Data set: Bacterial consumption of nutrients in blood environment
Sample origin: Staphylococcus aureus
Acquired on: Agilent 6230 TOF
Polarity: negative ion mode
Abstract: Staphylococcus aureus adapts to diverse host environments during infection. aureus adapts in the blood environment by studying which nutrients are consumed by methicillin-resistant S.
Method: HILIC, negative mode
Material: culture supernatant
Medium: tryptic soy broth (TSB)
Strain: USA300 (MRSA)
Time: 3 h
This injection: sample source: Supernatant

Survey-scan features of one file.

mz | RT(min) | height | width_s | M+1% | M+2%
239.087 | 0.16 | 6.4e3 | 12 | - | -
1021.635 | 0.26 | 7.4e3 | 9 | - | -
1037.990 | 0.30 | 7.4e3 | 9 | - | -
1037.973 | 0.37 | 6.6e3 | 14 | - | -
1021.615 | 0.44 | 7.7e3 | 9 | - | -
138.859 | 0.45 | 7.9e3 | 30 | - | -
194.909 | 0.57 | 6.0e3 | 16 | - | -
400.941 | 0.62 | 1.1e4 | 25 | - | -
293.047 | 0.74 | 4.7e4 | 6 | 18 | -
377.070 | 0.74 | 3.8e4 | 4 | 23 | -
253.015 | 0.74 | 3.5e4 | 4 | - | -
277.018 | 0.74 | 2.0e4 | 4 | - | -
385.165 | 0.74 | 6.0e3 | 5 | - | -
210.936 | 0.75 | 4.7e4 | 4 | - | -
201.021 | 0.75 | 4.6e4 | 6 | 11 | -
231.031 | 0.75 | 4.3e4 | 5 | - | -
309.043 | 0.75 | 3.3e4 | 5 | - | -
291.068 | 0.75 | 2.3e4 | 4 | - | -
245.009 | 0.75 | 2.0e4 | 5 | - | -
503.037 | 0.75 | 1.8e4 | 6 | - | -
331.104 | 0.75 | 1.7e4 | 5 | - | -
215.035 | 0.75 | 1.7e4 | 5 | - | -
114.932 | 0.75 | 1.7e4 | 8 | - | -
190.984 | 0.75 | 1.7e4 | 4 | - | -
363.036 | 0.75 | 1.4e4 | 7 | - | -
400.945 | 0.75 | 1.2e4 | 38 | - | -
243.066 | 0.75 | 1.1e4 | 4 | - | -
1124.003 | 0.75 | 8.2e3 | 7 | - | -
246.905 | 0.75 | 8.2e3 | 4 | - | -
295.942 | 0.75 | 7.4e3 | 6 | - | -
1138.020 | 0.75 | 7.0e3 | 5 | - | -
160.917 | 0.75 | 6.3e3 | 6 | - | -
1108.008 | 0.77 | 3.9e4 | 7 | 29 | 38
518.089 | 0.77 | 3.8e4 | 6 | 29 | 17
158.923 | 0.77 | 3.6e4 | 6 | - | -
252.946 | 0.77 | 3.3e4 | 5 | - | -
1158.986 | 0.77 | 3.2e4 | 11 | 33 | 18
172.990 | 0.77 | 2.9e4 | 6 | - | -
226.802 | 0.77 | 2.7e4 | 4 | - | -
192.962 | 0.77 | 1.6e4 | 6 | - | -
212.001 | 0.77 | 1.5e4 | 7 | - | -
383.058 | 0.77 | 1.5e4 | 5 | - | -
298.040 | 0.77 | 1.4e4 | 5 | - | -
261.011 | 0.77 | 1.4e4 | 4 | - | -
256.975 | 0.77 | 1.1e4 | 7 | - | -
449.068 | 0.77 | 1.1e4 | 6 | - | -
231.992 | 0.77 | 1.1e4 | 8 | - | -
184.910 | 0.77 | 9.8e3 | 6 | - | -
211.932 | 0.77 | 8.7e3 | 5 | - | -
384.061 | 0.77 | 7.9e3 | 6 | - | -
663.478 | 0.77 | 7.8e3 | 5 | - | -
252.880 | 0.77 | 7.7e3 | 5 | - | -
474.063 | 0.77 | 7.3e3 | 6 | - | -
463.083 | 0.77 | 6.5e3 | 6 | - | -
312.023 | 0.77 | 6.4e3 | 5 | - | -
365.037 | 0.77 | 6.0e3 | 7 | - | -
184.957 | 0.79 | 3.9e4 | 8 | - | -
79.957 | 0.79 | 2.8e4 | 9 | - | -
349.873 | 0.79 | 1.4e4 | 6 | - | -
550.115 | 0.79 | 1.4e4 | 6 | - | -
268.944 | 0.79 | 1.1e4 | 8 | - | -
341.029 | 0.79 | 1.1e4 | 7 | - | -
455.015 | 0.79 | 1.0e4 | 4 | - | -
423.854 | 0.79 | 8.7e3 | 7 | - | -
182.014 | 0.79 | 7.3e3 | 10 | - | -
425.853 | 0.79 | 6.6e3 | 9 | - | -
627.104 | 0.79 | 6.5e3 | 5 | - | -
84.952 | 0.80 | 5.2e4 | 7 | - | -
170.942 | 0.80 | 4.8e4 | 8 | - | -
637.147 | 0.80 | 3.5e4 | 7 | 30 | -
286.004 | 0.80 | 2.1e4 | 9 | - | -
305.959 | 0.80 | 2.0e4 | 7 | - | -
171.007 | 0.80 | 1.6e4 | 10 | - | -
401.034 | 0.80 | 1.4e4 | 8 | - | -
284.986 | 0.80 | 9.0e3 | 4 | - | -
270.978 | 0.80 | 9.0e3 | 7 | - | -
1003.954 | 0.80 | 8.3e3 | 10 | - | -
458.068 | 0.80 | 8.0e3 | 5 | - | -
327.967 | 0.80 | 6.6e3 | 6 | - | -
289.947 | 0.82 | 3.7e4 | 8 | - | -
153.018 | 0.82 | 2.9e4 | 8 | - | -
424.084 | 0.82 | 2.7e4 | 10 | 30 | 19
200.953 | 0.82 | 2.2e4 | 8 | - | -
270.749 | 0.82 | 2.1e4 | 5 | - | -
214.969 | 0.82 | 1.8e4 | 10 | - | -
300.014 | 0.82 | 1.8e4 | 10 | - | -
268.750 | 0.82 | 1.6e4 | 5 | - | -
255.993 | 0.82 | 1.5e4 | 9 | - | -
409.976 | 0.82 | 1.3e4 | 14 | - | -
410.068 | 0.82 | 1.1e4 | 12 | - | -
290.068 | 0.82 | 1.0e4 | 8 | - | -
218.788 | 0.82 | 9.8e3 | 13 | - | -
421.936 | 0.82 | 7.7e3 | 4 | - | -
172.940 | 0.82 | 6.3e3 | 7 | - | -
324.054 | 0.82 | 6.0e3 | 7 | - | -
139.004 | 0.82 | 6.0e3 | 7 | - | -
401.784 | 0.82 | 5.9e3 | 13 | - | -
241.757 | 0.84 | 3.8e4 | 10 | - | -
110.965 | 0.84 | 3.2e4 | 8 | - | -
229.962 | 0.84 | 2.8e4 | 8 | - | -
232.976 | 0.84 | 2.4e4 | 7 | - | -
303.885 | 0.84 | 1.7e4 | 10 | - | -
301.682 | 0.84 | 1.2e4 | 11 | - | -
245.757 | 0.84 | 1.1e4 | 7 | - | -
143.912 | 0.84 | 9.9e3 | 9 | - | -
445.732 | 0.84 | 9.0e3 | 7 | - | -
665.143 | 0.84 | 8.6e3 | 8 | - | -
287.703 | 0.84 | 6.7e3 | 7 | - | -
469.801 | 0.84 | 6.3e3 | 5 | - | -
216.791 | 0.84 | 6.0e3 | 12 | - | -
443.900 | 0.84 | 6.0e3 | 8 | - | -
220.766 | 0.85 | 4.7e4 | 12 | - | -
243.757 | 0.85 | 2.8e4 | 10 | - | -
263.068 | 0.85 | 1.9e4 | 7 | - | -
239.759 | 0.85 | 1.8e4 | 10 | - | -
303.679 | 0.85 | 1.4e4 | 11 | - | -
333.972 | 0.85 | 1.1e4 | 6 | - | -
359.016 | 0.85 | 9.0e3 | 12 | - | -
539.112 | 0.85 | 8.8e3 | 10 | 35 | -
1099.837 | 0.85 | 8.8e3 | 10 | 30 | 90
373.032 | 0.85 | 8.2e3 | 12 | - | -
355.966 | 0.85 | 7.9e3 | 11 | - | -
192.910 | 0.85 | 7.6e3 | 8 | - | -
237.008 | 0.85 | 7.2e3 | 6 | - | -
287.985 | 0.87 | 2.9e4 | 10 | - | -
226.759 | 0.87 | 1.9e4 | 12 | - | -
525.132 | 0.87 | 1.9e4 | 15 | 33 | -
329.012 | 0.87 | 1.7e4 | 9 | - | -
141.921 | 0.87 | 1.6e4 | 22 | - | -
344.011 | 0.87 | 1.4e4 | 12 | 35 | -
382.037 | 0.87 | 1.1e4 | 12 | - | -
329.992 | 0.87 | 9.7e3 | 9 | - | -
299.000 | 0.87 | 8.2e3 | 8 | - | -
445.894 | 0.87 | 7.6e3 | 7 | - | -
253.000 | 0.87 | 7.5e3 | 8 | - | -
254.801 | 0.87 | 6.1e3 | 8 | - | -
999.920 | 0.89 | 3.1e4 | 13 | - | -
279.017 | 0.89 | 2.5e4 | 17 | 16 | -
398.033 | 0.89 | 2.1e4 | 15 | - | -
219.005 | 0.89 | 1.2e4 | 6 | - | -
360.006 | 0.89 | 9.5e3 | 12 | - | -
314.997 | 0.89 | 8.5e3 | 12 | - | -
430.057 | 0.89 | 7.5e3 | 8 | - | -
393.996 | 0.89 | 7.3e3 | 13 | - | -
1037.987 | 0.89 | 7.3e3 | 35 | - | -
1001.919 | 0.90 | 3.2e4 | 12 | 23 | -
332.010 | 0.90 | 2.7e4 | 16 | - | -
196.979 | 0.90 | 1.2e4 | 5 | - | -
313.002 | 0.90 | 1.1e4 | 8 | - | -
317.996 | 0.90 | 9.1e3 | 14 | - | -
261.728 | 0.90 | 8.2e3 | 13 | - | -
257.732 | 0.94 | 2.1e4 | 13 | - | -
308.909 | 0.94 | 7.7e3 | 8 | - | -
255.735 | 0.94 | 7.0e3 | 12 | - | -
259.730 | 0.95 | 1.7e4 | 13 | - | -
264.946 | 0.95 | 1.3e4 | 13 | - | -
272.933 | 0.95 | 1.1e4 | 6 | - | -
1000.924 | 0.95 | 7.0e3 | 12 | - | -
266.740 | 0.97 | 6.0e3 | 14 | - | -
213.784 | 1.00 | 3.0e4 | 11 | - | -
423.325 | 1.00 | 2.0e4 | 4 | - | -
225.008 | 1.00 | 1.2e4 | 9 | - | -
217.778 | 1.00 | 7.0e3 | 10 | - | -
322.915 | 1.00 | 6.2e3 | 5 | - | -
207.811 | 1.02 | 5.1e4 | 6 | - | -
181.013 | 1.02 | 4.5e4 | 7 | - | -
211.801 | 1.02 | 3.6e4 | 4 | - | -
96.969 | 1.02 | 3.5e4 | 5 | - | -
409.022 | 1.02 | 3.3e4 | 4 | - | -
92.927 | 1.02 | 3.2e4 | 13 | - | -
189.038 | 1.02 | 2.9e4 | 7 | - | -
224.019 | 1.02 | 2.3e4 | 11 | - | -
215.780 | 1.02 | 2.1e4 | 12 | - | -
175.838 | 1.02 | 2.0e4 | 8 | - | -
257.131 | 1.02 | 1.8e4 | 4 | - | -
71.013 | 1.02 | 1.6e4 | 5 | - | -
295.048 | 1.02 | 1.2e4 | 7 | - | -
98.966 | 1.02 | 1.2e4 | 5 | - | -
197.006 | 1.02 | 9.3e3 | 7 | - | -
84.004 | 1.02 | 9.1e3 | 8 | - | -
412.025 | 1.02 | 7.9e3 | 4 | - | -
119.984 | 1.02 | 6.6e3 | 5 | - | -
230.968 | 1.02 | 6.4e3 | 9 | - | -
202.092 | 1.02 | 6.2e3 | 5 | - | -
210.807 | 1.02 | 6.1e3 | 6 | - | -
169.833 | 1.04 | 5.0e4 | 8 | - | -
210.075 | 1.04 | 4.6e4 | 4 | - | -
320.198 | 1.04 | 4.5e4 | 4 | - | -
167.835 | 1.04 | 3.6e4 | 8 | - | -
171.831 | 1.04 | 2.7e4 | 8 | - | -
232.028 | 1.04 | 2.4e4 | 6 | - | -
194.996 | 1.04 | 2.4e4 | 22 | - | -
173.839 | 1.04 | 2.4e4 | 9 | - | -
94.924 | 1.04 | 1.9e4 | 14 | - | -
201.804 | 1.04 | 1.8e4 | 22 | - | -
240.997 | 1.04 | 1.6e4 | 11 | - | -
191.002 | 1.04 | 1.1e4 | 6 | - | -
571.496 | 1.04 | 9.6e3 | 8 | - | -
212.019 | 1.04 | 9.0e3 | 4 | - | -
170.847 | 1.04 | 8.3e3 | 8 | - | -
